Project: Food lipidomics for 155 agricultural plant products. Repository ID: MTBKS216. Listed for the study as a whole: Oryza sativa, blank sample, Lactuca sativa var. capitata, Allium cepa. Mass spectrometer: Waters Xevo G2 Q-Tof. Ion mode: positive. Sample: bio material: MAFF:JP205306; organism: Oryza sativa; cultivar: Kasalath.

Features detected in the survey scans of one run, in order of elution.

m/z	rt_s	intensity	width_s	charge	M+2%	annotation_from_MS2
267.118	14	1.9e3	4	-	-
279.159	15	3.7e3	6	1	-
365.105	15	3.3e3	6	-	-
225.110	15	2.5e3	4	-	-
130.159	15	2.4e3	5	-	-
301.140	15	2.4e3	5	-	-
140.069	15	2.4e3	3	-	-
251.129	15	2.1e3	4	-	-
205.089	15	2.0e3	4	-	-
255.159	15	1.8e3	3	-	-
118.087	16	2.5e4	4	1	-
129.054	16	3.8e3	3	-	-
195.124	16	3.6e3	3	-	-
173.079	16	3.4e3	3	-	-
225.112	16	1.9e3	8	-	-
151.097	17	6.3e3	4	1	-
157.085	17	6.1e3	5	1	-
193.143	19	2.0e3	6	-	-
197.118	19	2.4e3	7	-	-
200.165	22	2.0e3	4	-	-
163.133	22	1.8e3	5	-	-
171.150	22	4.2e3	6	1	-
255.151	23	1.8e3	3	-	-
226.181	24	6.4e3	7	-	-
244.191	24	4.9e3	6	1	-
205.143	25	3.1e3	5	-	-
228.196	27	2.6e4	7	1	-
183.102	29	2.0e3	11	-	-
146.981	34	2.1e3	34	-	-
209.115	34	1.9e3	1	-	-
144.983	36	4.2e3	51	-	-
149.027	41	1.8e3	2	-	-
183.102	46	2.5e3	71	-	-
169.089	48	2.3e3	2	-	-
211.134	48	2.2e3	48	1	-
155.111	49	1.9e3	1	-	-
228.197	56	1.9e3	7	-	-
228.195	59	1.8e3	5	-	-
229.145	60	1.9e3	14	-	-
183.104	63	1.8e3	6	-	-
205.087	70	1.9e3	15	-	-
316.285	73	1.2e4	6	-	-
317.292	74	1.8e3	4	-	-
298.275	77	8.6e3	6	1	-
147.932	77	1.9e3	39	-	-
149.024	78	6.8e3	8	-	-
279.159	79	1.1e4	8	1	-
205.086	79	4.5e3	8	1	-
468.307	82	5.2e4	5	1	5	LPC 14:0, C22H46NO7P [M+H]+
518.324	84	2.9e3	4	1	-
318.300	90	3.4e4	5	1	3
279.232	90	3.9e3	6	1	-
205.086	93	2.2e3	22	1	-
211.131	93	1.9e3	6	-	-
487.290	93	1.8e3	4	-	-
482.330	94	2.5e3	6	-	-
169.086	98	2.9e3	75	1	-
211.133	99	2.1e3	18	-	-
701.371	101	3.0e3	3	-	-
696.414	101	2.0e3	5	-	-
520.339	102	2.5e5	4	1	5	LPC 18:2, C26H50NO7P [M+H]+
542.321	102	7.1e3	4	1	-
558.297	102	2.6e3	3	-	-
302.305	103	4.7e3	5	1	-
228.196	104	2.1e3	20	1	-
478.292	105	1.5e4	4	1	4	LPE 18:2, C23H44NO7P [M+H]+
496.339	108	3.5e4	5	1	-	LPC 16:0, C24H50NO7P [M+H]+
297.243	108	3.6e3	6	1	-
279.232	108	2.8e3	7	1	-
504.321	111	1.2e4	6	1	5
487.301	112	1.8e3	4	1	-
672.419	113	2.1e3	3	-	-
677.375	113	1.8e3	5	1	-
496.339	114	4.7e5	5	1	5	LPC 16:0, C24H50NO7P [M+H]+
518.321	114	1.3e4	3	1	-	C24H50NNaO7P+
534.295	114	3.4e3	5	-	-
211.130	114	2.2e3	4	-	-
534.366	116	4.6e3	4	1	-
555.297	116	2.4e3	6	-	-
539.319	116	4.2e3	6	-	-
476.276	117	1.9e3	4	-	-
454.293	118	1.6e4	4	1	-	LPE 16:0, C21H44NO7P [M+H]+
311.294	119	1.9e3	30	-	-
211.133	120	1.9e3	20	-	-
522.355	121	5.3e4	4	1	5	LPC 18:1, C26H52NO7P [M+H]+
325.234	121	4.1e3	3	-	-
303.255	121	2.8e3	2	-	-
510.364	125	3.0e4	5	1	-
531.290	125	4.1e3	3	-	-
480.308	125	1.8e3	4	-	-
515.318	127	1.7e4	5	1	5
336.325	129	1.6e4	6	1	-
324.290	129	1.1e4	4	-	-
228.196	129	4.5e3	7	1	-
392.312	129	2.7e3	5	-	-
331.284	129	1.7e3	6	-	-
566.381	131	5.7e5	4	1	6
588.363	131	1.1e4	5	1	6
624.430	131	2.0e3	3	-	-
352.320	132	1.2e4	8	1	-
170.129	137	2.2e3	20	-	-
228.196	139	1.8e3	7	-	-
393.241	139	3.0e3	5	-	-
393.234	140	3.8e3	5	-	-
227.125	140	2.7e3	7	-	-
377.265	141	2.7e4	4	1	-
372.310	141	2.6e4	4	1	-
355.284	141	2.0e4	5	1	-
263.237	141	8.1e3	4	1	-
337.274	141	5.1e3	4	1	-
245.227	141	2.1e3	3	-	-
352.320	142	2.6e3	6	-	-
524.370	144	1.7e4	4	1	-	LPC 18:0, C26H54NO7P [M+H]+
256.263	146	2.1e4	4	1	-
228.198	148	2.0e3	2	-	-
326.305	149	2.0e3	3	-	-
227.128	149	3.3e3	61	1	-
353.340	150	1.8e3	7	-	-
354.336	150	8.6e3	6	-	-
355.340	151	2.2e3	4	1	-
282.279	154	2.6e4	4	1	-
353.266	154	1.8e4	4	1	-
331.284	154	1.1e4	4	1	-
683.541	154	3.6e3	4	-	-
313.273	154	3.6e3	3	-	-
336.326	154	3.5e3	7	-	-
369.239	154	1.8e3	3	-	-
348.308	155	2.4e3	5	1	-
352.319	156	2.0e3	5	-	-
357.300	160	4.5e3	4	-	-
379.281	160	7.2e3	3	1	4
374.327	161	2.9e3	3	-	-
149.932	165	2.6e3	5	-	-
190.958	165	2.0e3	7	-	-
298.274	165	6.2e3	3	-	-
188.957	165	1.9e3	6	-	-
147.931	165	2.9e3	7	-	-
444.381	166	1.1e4	3	1	-
211.168	166	3.9e3	4	-	-
228.196	167	5.2e4	4	1	-
408.308	167	8.1e3	4	1	-
173.133	167	7.3e3	4	-	-
244.190	167	6.1e3	4	-	-
209.155	167	5.9e3	3	-	-
771.651	167	5.1e3	4	-	-
191.142	167	3.9e3	4	1	-
270.242	167	3.9e3	4	-	-
226.180	167	3.9e3	4	-	-
163.149	167	3.6e3	3	-	-
424.280	167	3.0e3	3	1	-
193.158	167	2.5e3	4	-	-
149.132	167	1.9e3	2	-	-
384.344	168	2.3e3	6	-	-
183.102	169	2.0e3	9	-	-
384.349	171	2.1e3	5	-	-
163.147	175	2.3e3	5	-	-
211.171	175	2.2e3	5	-	-
417.372	175	1.9e3	3	-	-
228.196	175	3.3e4	4	1	-
244.191	175	1.3e4	4	-	-
408.309	175	4.9e3	4	-	-
173.133	175	3.8e3	4	-	-
209.154	175	3.6e3	3	-	-
444.379	175	3.6e3	4	-	-
424.283	175	2.5e3	3	-	-
193.158	175	2.5e3	4	-	-
198.187	175	1.9e3	3	-	-
284.294	177	5.1e4	4	1	-
567.581	177	4.5e3	4	-	-
409.314	179	2.3e3	5	-	-
310.310	181	7.9e3	3	1	-
381.299	183	2.1e3	2	1	-
381.294	183	2.6e3	3	-	-
169.086	184	2.8e3	22	-	-
183.101	185	2.1e3	14	-	-
425.305	187	6.7e3	4	1	-
211.133	187	1.9e3	20	-	-
336.324	188	8.4e3	3	1	-
413.265	192	1.1e4	9	1	-
279.158	192	9.3e3	7	1	-
429.241	192	3.8e3	7	1	-
261.148	192	3.1e3	9	-	-
228.198	192	1.9e3	16	-	-
391.283	193	1.6e5	7	1	5
149.024	193	1.2e4	8	-	-
798.588	193	7.0e3	5	1	-
167.035	193	4.2e3	7	1	-
449.337	193	4.0e3	8	-	-
803.542	193	3.7e3	5	1	-
422.324	193	2.6e3	7	1	-
597.413	196	1.8e3	4	1	-
371.315	196	9.7e3	7	1	-
601.418	198	1.7e3	4	-	-
396.303	201	3.3e3	4	1	-
503.208	201	2.2e3	2	1	-
585.412	202	5.3e3	4	1	7
580.456	202	5.2e3	4	1	-
383.364	202	2.3e3	4	-	-
445.368	202	2.0e3	6	-	-
312.326	203	3.6e3	4	-	-
592.457	204	4.8e3	4	1	-
338.341	206	3.6e5	6	1	3	C22H44NO+
675.675	206	1.2e5	6	1	-	C44H87N2O2+
360.323	206	1.3e4	5	-	-	C22H43NNaO+
594.471	211	1.8e4	5	-	-	C35H64NO6+
599.425	211	1.1e4	8	-	-
149.025	211	3.0e3	35	-	-
398.385	211	2.3e3	8	-	-
228.198	211	1.9e3	11	-	-
419.314	213	3.8e4	12	1	5
517.222	213	7.8e3	4	-	-
410.316	214	3.1e4	5	1	-
409.309	214	9.3e3	5	-	-
441.298	215	2.2e3	7	1	-
118.087	217	8.2e3	251	-	-
399.346	218	9.9e3	10	1	-
416.373	218	2.3e3	10	-	-
433.331	219	2.7e3	11	1	-
188.959	221	1.8e3	10	-	-
876.552	222	3.4e3	4	1	-
566.414	224	3.5e3	3	-	-
439.395	225	2.8e3	3	-	-
716.520	226	2.6e3	6	1	26
439.388	226	2.4e3	5	-	-
340.358	228	1.2e4	4	-	-
431.351	228	6.3e3	4	1	-
633.450	228	2.8e3	4	1	-
852.557	230	4.0e4	5	1	-	PI 34:2, C43H79O13P [M+NH4]+
366.373	230	1.0e4	6	1	-
835.530	230	9.8e3	8	1	-
857.514	230	6.4e3	8	-	-
742.535	230	2.2e3	6	-	-
780.551	231	1.4e4	6	1	14	PC 36:5, C44H78NO8P [M+H]+
730.536	233	2.3e4	5	1	-	PC 32:2, C40H76NO8P [M+H]+
211.134	233	1.9e3	42	-	-
228.196	233	1.9e3	51	-	-
878.571	234	8.2e3	6	1	-
883.526	234	2.9e3	5	-	-
427.378	235	3.5e4	5	1	-
444.403	235	1.5e4	7	1	-	C26H54NO4+
764.541	236	8.8e3	4	1	-
447.346	236	3.3e3	6	1	-
485.434	236	2.8e3	6	-	-
227.129	236	2.4e3	60	-	-
769.500	236	2.1e3	6	1	-
688.488	237	2.8e3	4	1	-
228.193	237	2.0e3	11	-	-
279.158	239	2.5e3	11	-	-
756.552	240	1.1e4	7	1	15	PC 34:3, C42H78NO8P [M+H]+
963.598	240	7.2e3	3	-	-
673.505	240	2.7e3	5	1	-
959.645	241	4.7e3	5	1	-
706.535	242	9.4e3	5	1	16
782.567	243	3.3e5	5	1	14
804.549	243	5.5e3	5	-	-
837.544	243	5.3e3	5	1	-
859.527	243	2.7e3	4	1	-
840.634	243	2.1e3	7	-	-
577.519	243	1.9e3	5	-	-
691.504	243	1.8e3	6	1	-
854.576	244	1.9e4	5	1	14	PI 34:1, C43H81O13P [M+NH4]+
578.521	244	2.5e3	6	-	-
732.552	247	5.1e4	7	1	9
149.932	247	2.1e3	43	-	-
704.514	247	1.8e3	5	1	-
800.523	247	1.8e3	3	-	-
740.522	248	3.7e4	6	1	-	PE 36:4, C41H74NO8P [M+H]+
880.592	248	4.0e3	9	1	-
762.503	248	3.5e3	6	-	-
650.534	248	2.8e3	7	1	-
633.450	249	8.5e3	6	-	-
786.573	249	7.1e3	6	1	16
766.557	249	4.8e3	6	1	11
420.323	249	2.0e3	21	-	-
791.534	249	2.0e3	8	-	-
934.643	251	1.1e4	4	1	-
940.603	251	4.5e3	5	-	-
758.566	253	4.6e5	5	1	13	PC 34:2, C42H80NO8P [M+H]+
780.546	253	1.1e4	5	1	-
816.620	253	4.1e3	5	1	-
580.528	253	3.7e3	4	1	-
796.524	253	3.3e3	3	1	-
399.360	255	8.7e3	4	-	-
560.503	255	3.5e3	4	-	-
416.364	256	8.0e3	5	-	-
960.656	256	4.7e3	9	1	-
411.362	256	4.9e3	5	-	-
784.582	258	9.0e5	6	1	14
716.520	258	6.0e4	5	1	12	PE 34:2, C39H74NO8P [M+H]+
806.564	258	1.2e4	7	1	11
842.634	258	9.5e3	6	-	-
822.537	258	3.5e3	6	-	-
746.562	258	2.9e3	8	-	-
796.591	260	1.3e4	7	1	-
742.536	263	5.9e4	7	1	13	PE 36:3, C41H76NO8P [M+H]+
764.516	263	4.3e3	9	-	-
734.567	265	3.5e4	7	1	8
413.378	265	1.3e4	7	-	-
772.591	267	1.5e4	7	1	15
777.548	267	5.2e3	7	1	-
732.555	267	2.5e3	7	-	-
397.382	268	4.8e3	6	-	-
760.582	270	8.9e5	6	1	13	C42H82NO8P [M+H]+
782.564	270	1.8e4	6	-	-
818.634	270	7.9e3	6	-	-
771.570	270	2.6e3	5	-	-
786.598	275	7.3e5	6	1	14	C44H85NO8P+
718.536	275	3.5e4	6	1	11	PE 34:1, C39H76NO8P [M+H]+
808.581	275	1.2e4	8	1	-
844.651	275	5.5e3	8	1	15
798.606	277	6.6e3	7	-	-
740.523	277	2.9e3	8	-	-
748.591	278	1.2e4	8	1	-
744.551	280	2.4e4	6	1	11
770.613	281	2.1e4	6	1	14	C44H84NO9+
792.593	281	6.0e3	12	1	-
812.616	281	5.2e3	6	1	20
632.524	283	1.8e4	6	1	10	C39H70NO5+
423.397	283	5.3e3	6	1	-
381.349	283	2.0e3	6	-	-
774.606	284	3.2e3	6	-	-
582.508	286	1.8e4	8	1	9
587.463	286	4.4e3	7	1	-
392.287	287	2.7e3	41	-	-
595.587	290	5.4e3	5	1	-
537.535	291	6.2e4	5	1	8
251.186	293	1.8e3	22	-	-
409.383	295	5.7e4	6	1	6	C30H49+
603.443	295	5.1e3	6	1	-
279.160	295	2.5e3	51	-	-
191.179	295	2.3e3	6	-	-
203.179	295	1.9e3	5	-	-
800.625	295	1.9e3	8	1	-
788.617	297	3.2e4	7	1	12	PC 36:1, C44H86NO8P [M+H]+
608.526	297	1.5e4	6	1	-
613.485	297	2.1e3	8	-	-
816.655	298	8.3e3	6	1	12
814.636	300	5.0e3	14	1	-
648.558	300	4.5e3	9	1	-
704.584	300	2.2e3	7	-	-
750.624	300	1.9e3	9	-	-
634.542	301	2.4e5	9	1	11
639.497	301	2.5e4	8	1	8
655.471	301	1.0e4	7	1	-
675.567	301	5.9e3	11	-	-
676.577	301	4.3e3	9	-	-
662.571	301	3.2e3	6	-	-
558.510	301	2.4e3	6	-	-
577.428	301	1.9e3	8	1	-
577.415	302	2.5e3	11	-	-
279.163	302	2.3e3	7	-	-
383.367	304	4.0e4	7	1	5
1153.847	304	1.2e4	6	1	30
617.515	304	5.0e3	8	-	-
599.504	304	2.6e3	9	-	-
1193.879	306	1.8e4	7	1	33
776.627	306	3.3e3	8	-	-
423.399	307	8.0e4	7	1	6
409.382	307	2.3e4	8	1	-
585.529	307	3.9e3	8	-	-
299.274	307	3.0e3	8	-	-
395.368	307	2.3e3	10	-	-
203.181	307	2.2e3	9	-	-
615.496	314	2.6e4	9	1	-	C37H68NaO5+
663.454	314	2.1e4	7	-	-
680.482	314	2.0e4	7	-	-	C42H67NO4P+
631.470	314	1.1e4	8	-	-
579.441	314	7.9e3	7	-	-
652.576	314	5.6e3	12	-	-
593.512	314	5.4e3	9	-	-
624.557	314	4.7e3	9	1	15
195.064	314	2.9e3	17	-	-
633.473	314	2.8e3	7	-	-
610.541	316	3.7e5	8	1	10	DG 34:2, C37H68O5 [M+NH4]+
397.382	316	1.1e4	8	1	-
680.583	316	2.1e3	8	-	-
575.503	318	1.1e4	8	1	8
651.573	318	5.3e3	14	-	-
636.556	320	4.4e5	8	1	11	DG 36:3, C39H70O5 [M+NH4]+
565.566	320	5.8e4	8	1	-
641.511	320	2.1e4	7	1	8
677.582	320	1.1e4	7	-	-
657.486	320	1.0e4	10	1	16
619.529	320	6.1e3	6	1	-
650.571	320	4.9e3	7	-	-
664.585	320	3.5e3	7	-	-
411.397	320	2.5e3	10	-	-
423.398	322	2.7e4	7	-	-
654.604	324	2.9e3	5	-	-
601.517	325	4.1e3	11	1	14
676.543	325	3.1e3	12	-	-
816.650	325	4.0e3	8	1	-
593.456	327	4.1e3	6	1	12
844.687	328	1.9e4	5	1	20	C48H93NO10 [M+H]+
866.670	328	6.9e3	5	1	17
586.540	330	2.5e4	6	1	10	DG 32:0, C35H68O5 [M+NH4]+
591.495	330	6.4e3	6	-	-
607.478	330	2.3e3	4	-	-
788.641	331	2.1e3	4	-	-
789.642	331	2.0e3	7	-	-
